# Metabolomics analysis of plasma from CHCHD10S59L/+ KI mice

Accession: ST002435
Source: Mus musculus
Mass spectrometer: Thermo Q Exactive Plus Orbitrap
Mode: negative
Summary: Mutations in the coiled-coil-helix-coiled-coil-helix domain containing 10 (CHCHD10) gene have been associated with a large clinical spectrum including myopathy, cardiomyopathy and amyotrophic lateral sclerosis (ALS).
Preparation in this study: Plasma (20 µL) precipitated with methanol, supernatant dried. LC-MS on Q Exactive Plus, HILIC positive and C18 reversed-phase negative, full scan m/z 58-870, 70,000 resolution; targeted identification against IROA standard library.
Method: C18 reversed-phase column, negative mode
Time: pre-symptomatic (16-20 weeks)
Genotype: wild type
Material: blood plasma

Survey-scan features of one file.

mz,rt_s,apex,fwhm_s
453.287,695,1.1e7,5
349.203,695,4.3e6,4
475.269,695,2.5e6,5
407.281,695,2.4e6,5
270.208,696,1.9e6,3
341.234,696,1.5e6,4
530.280,696,4.6e6,5
356.245,697,2.5e6,10
329.198,698,1.7e6,3
425.303,699,1.5e6,3
311.223,699,3.4e6,4
327.218,699,3.3e6,9
500.270,699,1.6e6,5
351.218,700,3.1e6,7
307.192,700,1.6e6,6
353.234,702,7.0e6,4
257.049,704,3.5e6,3
112.984,704,1.9e7,152
393.265,704,4.9e6,3
431.185,705,5.0e6,3
180.972,705,1.7e6,79
425.303,705,1.9e6,3
329.198,705,1.5e6,3
452.303,705,1.5e7,3
464.302,706,1.5e7,3
532.290,706,2.8e6,3
343.213,707,2.2e6,4
257.176,707,5.7e6,3
387.287,708,3.9e6,3
514.249,712,1.5e6,5
333.208,712,2.0e6,5
512.270,713,1.6e6,5
287.223,713,3.3e6,3
309.208,713,6.8e6,5
343.213,714,7.4e6,4
243.197,714,3.1e6,3
365.195,714,1.9e6,3
353.234,716,3.2e6,3
580.327,716,2.0e6,4
360.276,717,2.2e6,3
358.261,717,2.4e6,3
233.155,719,2.8e6,3
311.223,720,3.9e7,4
379.211,720,6.3e6,5
449.328,720,3.1e6,3
495.334,720,2.2e6,3
447.199,720,2.0e6,5
357.229,720,2.0e6,3
309.208,721,2.5e7,5
287.223,721,3.6e6,3
377.195,721,3.2e6,5
510.254,722,2.5e6,6
271.192,725,3.9e6,3
242.944,725,2.5e6,111
174.955,725,1.0e7,152
279.197,725,2.0e6,3
248.961,726,2.6e6,76
407.281,729,9.4e6,3
453.287,729,6.0e6,3
475.269,729,2.9e6,3
514.285,729,9.5e6,5
335.223,730,6.1e6,4
315.254,731,2.8e6,3
309.208,732,3.2e6,4
316.948,733,1.8e6,65
310.932,733,1.5e6,78
465.323,735,1.5e6,3
648.245,736,2.3e6,4
660.343,737,3.6e6,6
530.280,737,3.2e6,14
580.257,737,1.0e7,6
116.920,737,3.8e6,15
116.920,739,5.5e6,4
512.269,740,3.6e8,5
510.254,740,1.1e7,5
484.274,740,2.4e6,3
651.264,742,1.5e6,10
582.273,743,2.8e7,20
650.260,743,3.8e6,9
644.243,743,2.8e6,15
116.920,744,5.7e6,11
99.925,744,3.3e6,97
113.925,744,2.8e6,25
377.270,744,1.9e6,2
117.918,744,1.5e6,24
528.264,744,4.2e6,5
514.595,744,1.8e6,5
144.922,745,3.6e6,5
261.044,746,2.2e6,5
317.213,747,4.1e6,3
297.153,747,1.9e6,40
516.290,747,7.3e7,9
614.210,747,8.7e6,5
496.275,747,1.7e6,9
513.978,748,2.3e6,5
514.284,748,2.0e9,9
134.894,748,3.2e6,5
309.175,748,2.1e7,20
530.279,749,3.4e6,9
514.589,750,1.9e6,4
112.984,751,4.8e6,8
132.922,751,2.3e6,16
295.228,754,1.8e7,4
512.269,755,2.7e8,11
116.920,755,4.1e6,1
236.096,757,2.5e6,11
99.924,757,2.5e6,2
293.213,758,1.5e7,8
515.270,758,2.1e6,6
648.245,758,3.5e6,10
514.267,759,4.3e6,5
498.290,759,4.6e7,7
580.257,759,1.6e7,10
566.278,759,3.6e6,7
317.213,760,4.3e6,3
116.920,763,4.1e6,10
467.302,765,1.7e6,3
343.228,765,8.8e6,3
319.228,766,1.4e8,3
387.216,766,1.7e7,3
455.204,766,4.6e6,3
661.446,766,2.3e6,2
419.154,766,1.8e6,3
523.191,766,1.5e6,4
455.318,770,2.6e6,3
297.244,772,2.9e6,4
297.186,772,1.9e6,3
264.128,773,3.0e6,8
295.228,773,5.4e6,7
598.268,776,6.5e6,7
666.256,776,2.4e6,7
321.244,776,1.8e6,3
530.280,777,5.3e7,6
568.257,777,3.1e6,7
586.316,777,1.9e6,7
500.270,777,2.5e7,7
599.271,777,2.1e6,7
317.213,783,4.9e6,3
538.316,785,4.7e6,8
313.239,785,2.2e6,3
378.919,785,1.5e6,25
353.201,785,6.8e6,29
112.984,786,1.9e7,62
174.955,786,1.1e7,41
248.961,786,3.0e6,26
242.944,786,2.7e6,32
180.972,786,1.7e6,32
310.932,786,1.6e6,31
316.948,786,2.3e6,25
564.331,788,8.0e6,6
319.228,791,2.1e6,3
514.285,792,1.8e7,7
582.273,792,1.7e6,7
453.302,794,1.6e6,3
498.290,794,1.2e8,7
566.278,794,1.1e7,7
634.265,794,3.1e6,7
545.276,795,2.4e6,3
113.925,796,2.6e6,63
116.920,796,5.9e6,31
580.257,797,2.2e6,10
680.319,798,1.5e6,5
496.275,798,1.3e7,7
612.331,798,1.3e7,6
588.331,799,2.0e7,7
656.319,799,2.0e6,7
632.319,799,5.7e6,9
564.331,800,6.1e7,8
512.269,800,2.5e7,10
700.307,800,1.6e6,10
529.282,800,4.7e6,3
513.273,801,7.0e6,10
494.259,802,3.6e6,6
397.227,803,2.8e6,28
116.920,803,4.6e6,3
498.290,805,1.4e8,6
566.278,805,1.0e7,6
634.266,806,2.4e6,6
271.228,807,3.7e6,3
452.279,807,1.6e6,3
116.920,810,5.5e6,16
632.250,811,1.7e6,5
564.262,812,5.6e6,6
514.285,812,3.6e6,7
496.275,812,4.6e7,6
117.918,813,1.5e6,2
510.254,813,3.8e6,7
608.319,816,1.0e7,6
676.307,816,2.6e6,5
540.331,816,1.1e8,6
529.282,816,1.6e6,6
566.348,816,2.1e6,6
480.311,816,2.1e6,6
590.347,819,2.0e6,4
650.260,820,2.0e6,4
531.284,820,1.5e6,4
513.273,820,6.2e6,6
99.925,821,3.9e6,64
498.291,821,2.0e7,5
512.269,821,2.0e7,5
116.927,821,1.6e7,73
116.920,821,7.5e6,2
530.280,821,5.2e6,5
144.922,822,5.0e6,4
132.922,822,3.1e6,3
134.894,822,4.0e6,2
484.274,822,5.3e6,4
513.971,822,2.1e6,5
514.596,824,2.9e6,3
517.284,824,3.0e7,15
514.284,825,2.9e9,14
513.978,826,3.6e6,5
612.217,827,1.8e6,9
116.927,827,1.2e7,1
518.286,828,7.4e6,11
554.316,828,2.3e6,10
301.218,828,4.0e6,3
514.588,828,3.2e6,3
516.282,829,8.1e7,14
614.210,829,2.8e7,9
311.169,829,1.4e7,12
265.148,829,1.5e6,9
616.212,830,1.9e6,3
513.978,831,2.8e6,3
136.891,832,1.6e6,6
514.590,832,2.4e6,4
566.347,832,6.8e6,11
134.894,832,6.6e6,5
99.924,832,5.4e6,3
116.920,833,8.8e6,7
200.858,833,1.9e6,5
144.922,833,5.5e6,9
113.925,833,4.6e6,5
116.920,834,9.1e6,1
583.342,835,2.9e6,2
513.974,835,2.1e6,3
116.920,837,7.6e6,2
556.333,837,1.9e6,7
514.590,838,1.5e6,6
116.920,840,1.1e7,3
117.927,840,3.1e6,17
353.143,841,3.3e6,2
115.920,841,1.5e8,5
116.920,841,1.7e7,3
99.925,841,1.0e7,4
113.925,841,7.0e6,4
117.918,841,5.0e6,2
130.943,841,3.1e7,3
116.927,841,2.4e7,34
144.922,841,4.9e6,3
132.922,841,3.6e6,3
131.943,841,3.4e6,3
341.143,841,2.7e6,2
128.949,841,1.6e6,3
582.273,841,2.7e7,13
144.922,842,3.9e6,5
644.243,843,2.1e6,10
116.920,844,7.7e6,3
99.924,845,4.1e6,1
650.260,846,4.6e6,9
718.248,846,1.7e6,8
116.920,847,6.5e6,3
427.159,848,2.9e6,2
327.233,849,8.7e7,2
395.221,849,6.7e6,2
463.209,849,1.6e6,2
403.159,850,4.2e6,3
607.475,850,2.7e6,2
303.233,851,1.9e8,3
371.221,851,1.6e7,3
439.208,851,4.3e6,3
629.456,851,2.4e6,2
279.233,852,3.7e7,2
379.159,852,6.9e6,3
347.221,852,4.9e6,3
415.209,853,2.8e6,4
409.192,854,1.5e6,4
597.359,854,1.7e6,3
117.918,858,1.6e6,3
852.563,860,2.6e6,6
144.923,860,2.0e6,11
117.918,860,1.5e6,2
329.249,862,1.9e6,2
636.351,863,6.1e6,6
568.363,864,4.4e7,6
704.338,864,1.9e6,6
327.291,864,4.0e6,3
255.233,867,6.0e6,3
323.221,867,3.3e6,3
391.209,867,1.9e6,3
355.159,868,5.7e6,4
305.249,868,2.8e6,4
329.249,870,1.4e6,2
117.918,872,1.6e6,5
305.249,874,2.9e6,3
117.918,875,1.6e6,3
381.174,877,5.5e6,3
349.237,877,3.4e6,3
417.224,877,2.5e6,3
281.249,877,1.5e7,3
496.275,879,2.6e6,11
117.918,881,1.5e6,3
528.301,883,1.6e6,10
293.180,883,9.8e6,24
531.300,894,3.1e6,19
117.918,898,1.7e6,22
283.265,904,3.8e6,3
383.190,904,5.1e6,4
496.275,904,3.3e6,28
131.943,906,1.6e6,49
447.135,906,2.1e6,16
117.918,906,1.7e6,45
834.552,908,2.9e6,5
832.536,914,3.3e6,7
634.266,918,3.4e6,16
702.253,918,1.7e6,18
498.290,919,7.7e7,13
566.278,919,9.9e6,14
325.185,921,2.9e6,36
818.557,927,2.0e6,6
816.541,942,1.6e6,12
457.373,944,1.0e7,6
567.281,948,2.7e6,18
634.266,949,3.3e6,20
498.290,950,6.1e7,17
566.278,950,8.6e6,18
231.932,953,1.8e6,59
702.253,953,1.7e6,19
535.386,954,2.1e6,54
337.206,960,2.0e6,34
115.920,981,1.5e8,4
116.920,981,1.7e7,4
99.925,981,9.7e6,4
113.925,981,7.6e6,4
117.918,981,4.2e6,4
582.511,981,1.9e6,2
498.290,982,9.4e6,2
381.232,982,7.2e6,2
337.206,982,5.6e6,2
549.402,982,5.5e6,3
556.332,982,3.1e6,3
514.284,982,2.3e6,2
130.943,982,3.7e7,4
485.274,982,1.4e7,2
144.923,982,5.4e6,3
132.922,982,4.3e6,4
325.185,982,2.2e6,2
550.405,983,2.2e6,3
131.943,983,4.1e6,4
530.271,983,3.6e6,3
128.949,983,1.8e6,4
117.924,983,1.4e6,1
